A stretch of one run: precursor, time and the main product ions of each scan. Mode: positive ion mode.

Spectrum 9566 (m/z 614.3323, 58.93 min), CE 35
major: 582.390 485.337 595.565 596.387 467.342 564.380
minor: 581.761 539.412 435.326 339.317 577.495 452.949 382.289 578.559 452.068 367.314 449.277 604.836

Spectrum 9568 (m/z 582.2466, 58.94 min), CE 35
major: 435.269 453.175 436.258 564.359
minor: 507.317 274.150 454.190 565.347 350.208 275.300 508.367

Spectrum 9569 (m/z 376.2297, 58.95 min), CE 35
major: 314.264 343.316 344.302
minor: 326.302 284.290 278.223 358.343 357.330 298.353 249.143 246.196 164.139 285.325 308.321 327.254

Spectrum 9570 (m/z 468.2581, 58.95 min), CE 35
major: 450.298 451.337 318.222 290.186 300.235 367.171
minor: 319.227 217.138 291.306 301.278 368.173 328.105 189.164 272.317 262.256

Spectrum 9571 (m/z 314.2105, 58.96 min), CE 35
major: 202.107 176.018 216.058 286.213 148.004
minor: 174.012 296.192 190.161 188.065 162.110 230.063 272.223 178.092 244.254 159.996 228.116 134.082

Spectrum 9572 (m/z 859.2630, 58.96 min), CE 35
major: 519.224 271.171 729.487
minor: 840.227 841.463 610.897 611.612 784.461 815.923 349.142 468.404 755.162 450.228 553.143 313.210 850.213 827.576 727.385

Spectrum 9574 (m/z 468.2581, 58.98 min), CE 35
major: 450.321 318.227 290.239 451.301
minor: 367.182 300.245 217.180 319.300 328.130 291.295 301.264 262.243 368.263 272.308

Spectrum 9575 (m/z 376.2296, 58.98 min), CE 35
major: 343.307 314.265 344.298
minor: 326.322 284.249 278.253 358.286 357.283 298.344 327.279 246.150 285.187 249.168 164.166 308.326 260.329 185.998 301.365

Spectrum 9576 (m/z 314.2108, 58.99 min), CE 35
major: 202.144 176.090 216.146 286.211
minor: 147.962 296.257 174.097 190.186 162.075 272.155 178.055 230.236 188.035 160.111 244.252 186.079 192.116 284.317

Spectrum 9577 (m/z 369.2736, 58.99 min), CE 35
major: 337.259
minor: 305.297 350.273 263.177 351.268 295.158 320.372 288.291

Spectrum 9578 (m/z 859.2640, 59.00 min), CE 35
major: 519.181 271.168 611.317
minor: 729.414 841.087 468.310 313.125 432.738 593.434 839.935 349.189 651.841 367.264 815.295 272.279 601.308 433.433 450.424

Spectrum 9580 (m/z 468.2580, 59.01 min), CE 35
major: 450.384 318.240 290.209
minor: 367.273 300.225 217.212 262.239

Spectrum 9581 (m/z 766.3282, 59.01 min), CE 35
major: 748.415 619.326 601.360 345.261 637.317 474.422 473.247
minor: 704.457 491.302 404.378 327.215 730.561 276.191 362.299 455.201 602.485 379.335 584.502

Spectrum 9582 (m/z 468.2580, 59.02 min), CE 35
major: 451.338 319.227 452.343 291.257
minor: 405.798 318.198 301.260 290.245 368.203 332.735 218.176 300.237 320.278 433.391 217.087 273.245 369.174

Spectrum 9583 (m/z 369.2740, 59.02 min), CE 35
major: 337.267
minor: 305.346 350.360 351.384 320.238 295.112 288.198 263.143

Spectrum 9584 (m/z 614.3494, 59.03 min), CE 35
major: 485.263 596.289 595.334 582.355 467.261 435.409 581.495 539.254
minor: 382.166 564.294 453.126 550.317 578.260 367.262 339.291 577.375 307.339 379.262

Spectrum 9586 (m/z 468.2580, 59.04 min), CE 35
major: 450.358 318.194 290.196
minor: 367.258 300.274 217.093

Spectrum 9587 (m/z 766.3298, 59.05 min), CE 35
major: 748.388 619.358 601.366 345.224 474.280 473.422 637.282
minor: 602.443 704.587 491.383 379.170 455.297 276.238 327.144 404.177 344.241 508.351 362.262

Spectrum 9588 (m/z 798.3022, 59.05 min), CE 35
major: 780.367 651.489 669.222 650.887 576.257
minor: 594.307 705.386 723.303 506.253 453.337 667.650 633.358 343.293 377.342 593.504 548.409 623.285 736.617

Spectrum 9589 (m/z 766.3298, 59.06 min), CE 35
major: 748.394 619.360 601.386 749.435 620.469 602.391 474.341 345.218 637.328 473.386
minor: 276.109 704.527 491.358 327.286 638.364 404.224 362.294 379.167

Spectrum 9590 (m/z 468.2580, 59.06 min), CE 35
major: 451.323 319.234 291.269 452.409
minor: 368.232 301.274 318.212 290.212 405.797 218.162 300.262 367.331 320.243 217.120 329.194 369.224 332.822 292.241

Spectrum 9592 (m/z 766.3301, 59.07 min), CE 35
major: 748.384 619.365 601.380 749.445 602.372 637.309 474.280 620.367 345.237 473.379
minor: 704.350 379.286 327.228 491.343 276.250 731.469 638.424 404.364

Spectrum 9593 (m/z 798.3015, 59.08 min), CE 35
major: 651.348 780.316 669.325
minor: 594.336 576.313 723.332 668.535 705.443 650.119 377.135 548.413 453.348 633.312 722.388 667.352 593.032 275.112 762.266

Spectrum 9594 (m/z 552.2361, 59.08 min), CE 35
major: 534.248 405.343 387.221 390.259
minor: 459.383 259.142 302.290 261.191 179.013 274.042 478.716 233.107 423.147 487.756 516.199 372.161 506.385 227.151

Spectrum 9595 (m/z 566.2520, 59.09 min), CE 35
major: 419.245 420.290 437.145 548.331
minor: 549.264 274.145 491.240 179.051 438.275 492.280 401.307 402.286 388.390 308.156 275.243 259.019

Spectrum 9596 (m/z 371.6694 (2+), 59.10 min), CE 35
major: 355.861 613.376 334.313 363.172 130.051 307.201 298.882 340.307
minor: 353.247 461.261 590.365 581.325 614.431 363.790 379.290 339.334 307.913 152.977

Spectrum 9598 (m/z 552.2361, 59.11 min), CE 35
major: 534.277 405.262 387.214 390.357
minor: 459.378 302.239 259.168 179.074 261.245 274.104 488.040 233.129 506.337 490.339 477.228 516.225 162.022 227.101

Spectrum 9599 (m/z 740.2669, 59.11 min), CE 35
major: 722.269 593.324 611.464 665.300 518.289
minor: 575.345 610.861 647.433 557.210 565.448 433.475 508.437 566.242 570.459 447.256 482.379 399.297 432.825

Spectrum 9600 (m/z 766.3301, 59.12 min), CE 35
major: 749.400 620.395 602.421 750.433 603.438 474.280 619.552 638.342 621.393
minor: 475.318 345.247 601.497 705.616 346.214 473.431 327.274 328.147 379.202

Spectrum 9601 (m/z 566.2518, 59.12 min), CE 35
major: 419.263 420.268 437.091
minor: 548.321 274.026 491.218 179.024 438.148 549.328 402.225 308.135 492.238 334.053 275.292

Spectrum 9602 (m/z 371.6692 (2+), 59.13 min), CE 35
major: 355.880 613.347 129.975 363.122 334.159 307.344 298.800
minor: 340.329 461.281 614.432 334.929 590.351 363.902 353.221 581.395 379.315 153.023 347.755

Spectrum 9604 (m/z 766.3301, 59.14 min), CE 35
major: 749.440 620.433 602.413 750.413 474.333 603.401 619.496 345.220 621.403 638.321
minor: 475.314 705.506 601.355 346.226 492.471 276.184 473.318 327.339

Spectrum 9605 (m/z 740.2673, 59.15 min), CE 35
major: 722.281 593.368 611.436 665.494
minor: 575.379 518.292 647.323 610.726 566.371 433.254 508.290 557.279 704.446 447.269 482.449 565.522 723.305

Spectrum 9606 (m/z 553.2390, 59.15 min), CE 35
major: 534.305 535.308 405.243 387.254
minor: 390.299 459.314 302.274 179.066 406.269 388.349 261.173 259.091 274.157 391.387 460.354 233.072 161.939 227.209

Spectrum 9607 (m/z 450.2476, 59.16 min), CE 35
major: 300.198 272.142 244.280
minor: 318.263 422.390 432.296 202.087 290.277 274.342 431.216 254.296

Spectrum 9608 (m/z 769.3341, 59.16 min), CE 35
major: 750.391 621.382 603.430 751.446 602.605 639.304 604.400 475.272 474.311 622.443 620.412
minor: 345.243 346.213 706.585 476.310 619.376 276.002 493.408

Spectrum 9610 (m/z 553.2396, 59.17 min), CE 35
major: 535.303 534.278 405.242 388.305 387.344 391.356
minor: 390.206 406.304 460.328 259.101 261.121 303.279 179.005 274.239 302.219 260.174 459.353 232.975

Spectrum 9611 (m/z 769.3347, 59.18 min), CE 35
major: 750.388 621.398 603.402 751.437 639.349 475.313
minor: 604.386 620.524 345.248 474.314 706.469 622.371 602.346 346.230 619.369 476.334 601.503 638.462

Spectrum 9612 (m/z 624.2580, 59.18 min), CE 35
major: 546.331 417.216 477.317 606.514 564.296 495.166 605.850
minor: 549.365 274.181 314.233 389.249 402.462 518.400 308.249 443.407 459.254 401.854 291.225

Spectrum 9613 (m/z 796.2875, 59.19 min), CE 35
major: 667.309 649.354 721.444 592.248 778.306
minor: 574.261 777.641 703.259 733.392 564.383 751.605 720.687 752.562 575.322 489.479 523.324

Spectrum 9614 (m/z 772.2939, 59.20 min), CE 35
major: 643.427 740.348 754.441 625.459 697.559 753.697 593.408 611.249 532.287
minor: 735.958 622.275 592.513 722.467 642.037 607.565 624.732 565.452 640.668

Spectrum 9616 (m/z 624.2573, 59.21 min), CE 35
major: 546.333 417.263 477.263 564.309 606.324 495.209 273.995 402.175 605.718
minor: 549.400 389.446 314.389 435.277 308.076 459.451 588.325 399.278 518.382

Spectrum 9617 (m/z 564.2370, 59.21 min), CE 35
major: 435.242 546.361 489.359 417.224
minor: 545.643 547.416 504.454 471.369 257.274 386.278 384.147 518.414 289.034 399.194 267.139 402.134 528.214 461.357

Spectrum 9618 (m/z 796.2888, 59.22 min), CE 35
major: 667.438 649.437 592.223
minor: 721.338 666.831 778.522 703.261 574.242 751.936 777.745 564.405

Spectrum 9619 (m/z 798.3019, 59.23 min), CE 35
major: 669.292 651.350 780.387 781.466 652.390 670.421 594.393 723.287
minor: 576.272 577.318 595.287 634.347 706.284 762.677 633.236 453.236 705.336 623.421

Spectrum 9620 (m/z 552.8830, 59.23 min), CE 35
major: 534.306 405.291 387.207 390.211 459.299
minor: 259.233 179.057 261.199 535.251 302.296 274.093 423.061 227.207 516.414 233.101 162.005 388.302 477.273

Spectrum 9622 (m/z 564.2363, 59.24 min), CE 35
major: 435.355 546.205 489.213 417.330 547.329
minor: 257.290 471.377 399.380 386.400 504.398 309.038 384.199 289.155 267.052 274.127 179.132 461.297 314.187

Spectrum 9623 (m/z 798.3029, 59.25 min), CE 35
major: 669.278 781.393 651.340 670.345 780.385 652.386 594.255
minor: 723.536 724.395 595.246 506.206 577.360 576.176 705.415 634.366 377.100 736.474 566.281

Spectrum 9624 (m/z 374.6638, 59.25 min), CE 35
major: 343.307
minor: 275.196 284.277 326.352 278.172 241.174 345.229 357.340 358.316 246.294 274.185 298.252 366.313 356.313 164.159 325.199 310.169 249.138

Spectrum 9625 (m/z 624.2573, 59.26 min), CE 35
major: 546.296 417.253 477.222 564.254 495.191 606.316 547.381 274.123 418.348 478.263 314.296 565.388
minor: 402.363 273.294 549.440 607.336 389.339 435.323

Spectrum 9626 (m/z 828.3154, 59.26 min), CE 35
major: 699.420 667.333 796.402 624.261
minor: 681.391 810.470 592.258 698.789 649.395 596.280 521.482 753.495 778.460 721.413 571.545 803.579

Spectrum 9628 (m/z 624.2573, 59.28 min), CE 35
major: 546.283 417.286 477.206 606.383 564.324 495.239 547.345 274.136 418.260 402.297 314.241 607.357 549.414
minor: 389.330 273.321 478.198 565.336 291.210

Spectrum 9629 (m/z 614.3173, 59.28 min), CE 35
major: 595.407 596.386
minor: 582.385 564.369 581.313 485.340 467.385 435.322 539.211 597.256

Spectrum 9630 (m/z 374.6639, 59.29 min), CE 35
major: 343.299 275.230
minor: 284.162 326.274 345.206 241.164 357.317 366.289 278.302 249.160 246.253 274.339 164.001 356.379 310.230 358.419 328.207 130.088

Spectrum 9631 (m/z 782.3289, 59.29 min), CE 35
major: 764.371 653.312 635.296 617.414 361.241 473.343 490.396 578.365
minor: 343.220 746.435 720.564 491.408 316.238 286.130 599.345 506.390 320.120 377.246

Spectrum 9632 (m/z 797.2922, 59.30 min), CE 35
major: 667.306 668.321 649.396 592.314
minor: 650.399 721.185 778.353 593.357 779.360 722.318 574.304

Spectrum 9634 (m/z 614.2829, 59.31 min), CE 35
major: 595.440 596.437
minor: 582.415 581.396 485.361 564.553 467.343 563.857 453.077 454.193

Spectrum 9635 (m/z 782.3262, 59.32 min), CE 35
major: 764.531 635.385 617.386 653.328 361.266 490.404 720.647 763.895 491.359 473.408
minor: 343.154 404.290 292.187 286.160 578.171 377.211 395.042 273.705

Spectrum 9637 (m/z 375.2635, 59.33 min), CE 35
major: 343.316 275.185 326.240
minor: 241.222 366.061 345.186 357.268 276.271 272.229 246.310 278.237 164.149 358.387 298.331 302.288 249.172 222.999 205.068

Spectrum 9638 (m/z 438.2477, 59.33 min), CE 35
major: 420.268 292.321
minor: 428.393 363.806 274.278 302.357 372.861 392.251 263.252 391.188 208.209 320.280 245.158 273.228 429.300 364.834 236.196 402.378

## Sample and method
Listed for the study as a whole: Petroselinum crispum, blank sample
Mass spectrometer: LTQ-FT (Thermo Fisher Scientific)
Sample: tissue: root; cultivar: Paramount; treatment: cultivation shelf grown; organism: Petroselinum crispum
Data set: LC-MS analysis of parsley
